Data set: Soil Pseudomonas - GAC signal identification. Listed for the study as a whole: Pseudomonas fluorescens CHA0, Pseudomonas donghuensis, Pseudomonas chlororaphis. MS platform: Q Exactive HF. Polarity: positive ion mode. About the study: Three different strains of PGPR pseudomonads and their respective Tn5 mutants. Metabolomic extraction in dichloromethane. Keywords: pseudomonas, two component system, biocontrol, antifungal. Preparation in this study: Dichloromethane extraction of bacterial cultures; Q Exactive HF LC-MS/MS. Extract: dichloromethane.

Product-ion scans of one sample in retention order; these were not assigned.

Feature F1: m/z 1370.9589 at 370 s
664.455,29
663.452,33
608.393,39
607.390,51
552.331,35
551.327,56
496.269,51
495.265,100
440.206,26
439.203,60
384.143,11
383.140,35
328.080,3
327.077,15
219.033,3

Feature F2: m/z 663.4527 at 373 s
607.390,8
551.327,35
495.265,100
439.202,65
383.140,51
327.077,39
251.046,4
57.070,24
55.028,4

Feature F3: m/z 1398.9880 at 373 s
663.452,42
607.390,52
551.328,53
551.237,3
495.265,100
439.202,57
383.140,30
327.078,11
218.944,9

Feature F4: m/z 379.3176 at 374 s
379.318,100
303.315,16
247.228,5
182.797,4
83.011,24

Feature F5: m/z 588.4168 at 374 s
459.265,6
403.202,11
347.140,7
291.077,4
74.097,100
57.070,12

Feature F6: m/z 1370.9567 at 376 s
663.451,29
607.390,48
551.328,52
495.265,100
439.202,50
383.140,30
327.078,10
220.005,6

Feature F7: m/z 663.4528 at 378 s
607.391,8
551.327,38
495.265,100
439.203,65
383.140,50
327.077,41
251.046,4
57.070,23
55.028,4

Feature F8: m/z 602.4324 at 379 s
473.279,11
417.218,16
361.153,10
305.090,4
303.317,4
229.816,4
219.995,17
74.097,100
67.064,3
57.070,12

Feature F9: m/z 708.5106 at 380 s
663.456,11
607.390,34
551.328,58
495.265,100
439.203,60
383.140,39
327.076,19
219.043,8
57.071,15
55.028,4

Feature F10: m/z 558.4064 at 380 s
485.317,4
429.254,24
413.373,3
373.192,9
317.127,4
303.340,10
100.076,3
74.097,100
57.070,14

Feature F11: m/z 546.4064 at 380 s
473.318,3
417.255,7
361.192,20
305.129,8
249.068,4
74.097,100
57.071,11

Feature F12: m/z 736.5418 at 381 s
607.390,4
551.327,6
495.265,10
439.202,7
383.140,4
74.097,100
57.070,14

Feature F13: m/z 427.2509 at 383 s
427.250,53
347.151,6
297.065,16
295.082,7
281.068,25
279.090,12
265.072,20
248.990,11
247.012,36
245.819,4
232.996,33
230.980,11
229.001,100
214.985,66
213.006,34
198.991,25
197.011,22
81.070,8

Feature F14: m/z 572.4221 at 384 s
499.333,9
443.270,29
387.208,14
331.145,9
74.097,100
57.071,12

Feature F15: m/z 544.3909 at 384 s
499.336,21
443.270,100
443.203,6
396.819,4
387.207,50
331.144,30
303.345,4
303.312,5
303.197,3
275.083,4
209.003,3
57.070,7
51.017,4

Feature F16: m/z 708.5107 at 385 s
650.336,5
607.391,32
551.326,56
516.542,5
495.266,100
495.190,9
439.202,78
383.142,42
327.078,25
272.178,5
223.887,13
141.860,5
135.087,5
63.002,5
57.070,14

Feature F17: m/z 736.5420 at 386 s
607.391,3
551.327,6
495.265,11
439.203,7
383.140,5
74.097,100
57.071,13

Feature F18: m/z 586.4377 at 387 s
513.349,12
457.286,36
401.223,22
345.161,12
289.098,3
74.097,100
57.070,14

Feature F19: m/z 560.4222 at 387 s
487.332,5
431.270,12
375.208,29
319.145,12
303.327,4
263.082,4
74.097,100
57.071,10

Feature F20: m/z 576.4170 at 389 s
576.416,7
440.484,8
307.110,7
303.328,11
248.961,6
227.204,8
219.223,33
126.913,6
74.097,100
57.071,8

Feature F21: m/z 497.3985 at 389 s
482.368,11
441.336,20
385.273,100
342.215,4
339.418,4
331.790,3
301.179,21
287.165,17
203.070,32
85.102,3
57.071,97

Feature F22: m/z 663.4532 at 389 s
663.451,4
607.387,8
551.326,30
495.265,100
439.203,56
383.141,39
327.077,33
251.048,6
208.204,3
57.070,22
55.028,4

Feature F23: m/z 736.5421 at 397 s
607.392,4
551.329,6
495.265,11
439.204,7
383.141,5
74.097,100
57.070,15

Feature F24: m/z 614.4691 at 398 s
541.377,16
485.317,46
429.255,26
373.192,12
303.332,3
74.097,100
57.070,13

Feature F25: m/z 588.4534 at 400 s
515.361,7
459.301,19
403.239,46
347.176,20
291.114,8
74.097,100
57.071,14

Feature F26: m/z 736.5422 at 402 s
607.391,5
551.327,7
495.264,11
439.202,7
383.142,4
327.076,3
74.097,100
57.071,13

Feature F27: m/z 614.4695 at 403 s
607.505,4
541.379,20
485.316,43
454.022,3
429.253,27
373.191,17
318.663,3
316.828,3
303.318,6
300.326,4
291.124,4
211.253,4
179.228,4
119.839,4
118.138,4
74.097,100
57.070,18

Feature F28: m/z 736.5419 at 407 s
663.453,21
607.390,24
551.328,41
495.265,20
439.202,8
345.160,6
74.097,100
57.070,16

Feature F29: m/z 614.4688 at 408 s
541.377,16
485.317,49
429.254,99
373.192,42
317.130,21
303.335,9
127.075,5
74.097,100
60.058,5
57.071,12

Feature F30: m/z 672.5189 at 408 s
513.610,4
478.201,3
439.401,3
346.157,3
303.323,7
198.833,3
74.097,100
57.070,14

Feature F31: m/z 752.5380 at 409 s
623.385,37
567.322,55
511.260,100
455.196,39
399.134,9
343.075,7
300.777,6
225.052,8
225.031,6
74.097,92
57.070,21

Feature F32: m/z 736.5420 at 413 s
663.452,21
607.390,25
551.328,42
495.265,20
439.203,9
345.161,5
74.097,100
57.071,16

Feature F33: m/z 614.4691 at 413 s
541.378,13
485.318,37
429.256,42
373.191,21
317.129,15
303.339,9
303.303,6
209.853,5
124.125,5
122.068,5
75.966,5
74.097,100
60.996,5
57.071,12

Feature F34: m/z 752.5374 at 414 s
661.436,9
605.376,10
567.318,5
549.312,9
493.248,10
437.185,6
383.138,4
381.125,3
74.097,100
57.071,17

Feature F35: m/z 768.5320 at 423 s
583.317,11
419.234,16
363.172,35
307.109,27
260.018,6
255.282,5
251.046,24
225.040,9
193.158,13
151.112,15
100.861,5
97.116,5
74.097,100
57.071,27

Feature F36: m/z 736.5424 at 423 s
663.455,7
607.389,10
551.327,15
495.266,13
439.202,9
383.141,6
327.077,3
74.097,100
57.071,17

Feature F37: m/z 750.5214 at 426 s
509.244,3
453.185,3
74.097,100
57.071,12

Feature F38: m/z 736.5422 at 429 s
663.449,4
607.392,8
551.328,13
495.266,12
439.202,9
383.139,6
327.077,3
74.097,100
57.071,16

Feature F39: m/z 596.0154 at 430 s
74.097,100
57.071,16

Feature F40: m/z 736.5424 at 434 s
607.391,7
551.326,11
495.264,13
439.202,10
383.141,6
327.079,5
74.097,100
57.071,15

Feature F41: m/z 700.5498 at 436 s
515.363,12
497.324,10
387.020,4
381.948,4
223.753,6
205.876,4
186.080,4
118.853,4
74.097,100
71.973,4
57.070,14

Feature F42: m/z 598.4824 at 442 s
368.234,19
367.227,16
353.210,17
349.215,22
293.154,8
237.090,6
74.097,100
57.070,28

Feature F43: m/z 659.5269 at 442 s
586.437,21
530.375,46
474.312,100
418.250,52
362.187,35
306.124,19
282.162,4
250.063,4
226.097,4
74.097,52
57.071,15

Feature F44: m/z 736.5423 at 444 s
663.454,3
607.386,5
551.328,10
495.263,11
439.203,7
383.140,6
327.078,6
74.097,100
57.070,15

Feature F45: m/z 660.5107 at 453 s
419.233,8
363.171,23
307.109,13
251.046,12
74.097,100
57.070,12

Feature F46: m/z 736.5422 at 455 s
607.389,7
551.326,10
495.265,12
439.202,9
383.141,8
327.075,3
74.097,100
57.070,12

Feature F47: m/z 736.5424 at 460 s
607.389,8
551.328,18
495.265,27
439.201,17
383.139,12
327.076,4
74.097,100
57.071,15

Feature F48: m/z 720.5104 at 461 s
591.383,6
543.505,5
535.332,13
479.271,12
423.209,9
315.278,5
225.084,7
74.097,100
57.070,13
51.056,4

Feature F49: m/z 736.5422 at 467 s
642.445,3
607.388,5
605.139,4
551.324,9
526.029,4
495.263,12
439.200,9
390.817,3
383.139,7
327.077,5
250.804,3
225.016,5
74.097,100
57.071,19

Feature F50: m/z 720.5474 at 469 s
647.457,12
591.394,44
535.333,100
479.269,36
423.207,17
385.228,8
329.166,5
74.097,93
57.070,15

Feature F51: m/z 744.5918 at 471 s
559.376,15
537.864,6
512.097,5
503.312,15
479.513,5
408.299,6
393.277,7
351.230,7
303.341,7
295.169,21
281.152,6
239.106,16
218.911,28
215.256,5
137.865,5
77.980,4
74.097,100
57.071,28

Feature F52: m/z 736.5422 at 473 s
607.387,7
551.325,13
495.265,14
439.201,11
383.138,5
327.075,6
224.906,6
197.768,3
74.097,100
57.070,16

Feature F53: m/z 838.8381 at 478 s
692.181,4
610.951,3
430.909,5
362.926,18
294.937,4
278.044,3
226.951,100
226.925,5
223.762,7
158.964,55
90.977,47

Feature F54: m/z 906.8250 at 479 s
430.911,7
362.926,25
303.335,7
294.938,7
226.951,100
226.925,4
158.964,54
90.977,49

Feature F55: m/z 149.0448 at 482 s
149.044,50
121.029,56
93.037,54
91.058,100
75.027,40
75.011,35
73.047,69
57.038,28

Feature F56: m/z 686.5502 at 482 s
445.274,9
408.299,5
389.210,15
333.149,10
295.168,3
277.085,4
239.106,4
183.043,3
149.096,5
74.097,100
57.071,28

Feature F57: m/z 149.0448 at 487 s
149.045,46
121.038,14
121.028,57
93.037,40
91.058,100
90.108,13
89.868,12
85.076,23
75.027,23
73.047,49
65.039,26

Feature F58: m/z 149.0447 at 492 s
149.045,55
121.040,20
121.028,55
112.140,18
93.037,69
91.058,100
75.027,44
73.047,52
65.039,28

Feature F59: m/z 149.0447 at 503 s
149.045,68
121.028,47
93.037,48
91.058,100
76.035,11
75.027,23
73.047,34

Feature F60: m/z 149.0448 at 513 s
149.045,68
143.928,16
121.028,44
112.023,13
107.906,15
97.106,12
93.037,43
91.058,100
75.027,25
73.047,41
65.039,15

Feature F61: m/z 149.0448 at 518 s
149.045,56
144.979,9
143.927,14
121.028,37
107.906,11
93.037,51
91.058,100
75.027,25
73.047,44
65.039,16
61.915,10

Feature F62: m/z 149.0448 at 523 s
149.044,57
131.032,15
123.059,11
121.028,40
116.966,13
107.906,15
93.037,62
92.941,12
91.058,100
76.950,11
75.026,30
73.047,45
65.039,18
58.918,11

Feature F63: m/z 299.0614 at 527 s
299.061,100
285.029,28
283.029,18
268.996,17
221.104,14
91.058,10
56.054,8
55.086,6

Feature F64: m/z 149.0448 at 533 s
149.044,51
143.927,16
121.038,9
121.028,34
115.970,18
107.906,8
93.037,47
91.058,100
75.027,25
73.047,39

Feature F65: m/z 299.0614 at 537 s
299.061,100
285.028,29
283.030,19
268.998,8
266.999,7
220.049,22
194.142,6
131.975,6
104.077,5
91.058,15

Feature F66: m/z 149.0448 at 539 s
149.044,52
121.028,34
115.970,16
114.084,8
107.906,11
93.037,42
91.058,100
75.027,17
73.047,36
65.039,13

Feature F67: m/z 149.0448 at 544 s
149.045,37
143.927,11
133.014,9
121.028,27
115.970,9
93.037,56
91.058,100
75.027,23
73.047,43
65.039,11

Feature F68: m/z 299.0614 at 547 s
299.062,100
285.029,32
283.029,24
268.996,14
225.043,4
223.200,5
221.098,10
91.058,11
89.116,5
73.048,9

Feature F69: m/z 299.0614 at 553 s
299.062,100
285.028,31
283.028,16
281.051,7
270.135,4
268.997,9
220.057,16
91.058,13
76.886,3
73.047,7
67.002,3

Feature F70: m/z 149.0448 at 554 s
149.044,54
143.928,10
131.032,12
121.066,8
121.028,31
115.970,13
93.037,47
91.058,100
75.026,27
73.047,45
68.946,8
65.039,13

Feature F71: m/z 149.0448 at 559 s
149.045,47
131.033,13
121.039,11
121.029,28
115.970,17
93.037,64
91.058,100
77.883,9
76.044,9
75.027,34
73.047,59
56.064,10

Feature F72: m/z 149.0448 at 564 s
149.045,54
133.014,9
121.065,10
121.029,25
115.970,11
93.037,44
91.058,100
75.027,20
73.048,40

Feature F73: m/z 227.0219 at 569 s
225.067,91
213.923,71
209.062,100
108.067,54
86.097,64
56.902,48

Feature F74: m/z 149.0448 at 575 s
149.045,52
121.065,8
121.029,26
115.970,11
93.037,47
91.058,100
75.027,27
73.047,29
65.002,8
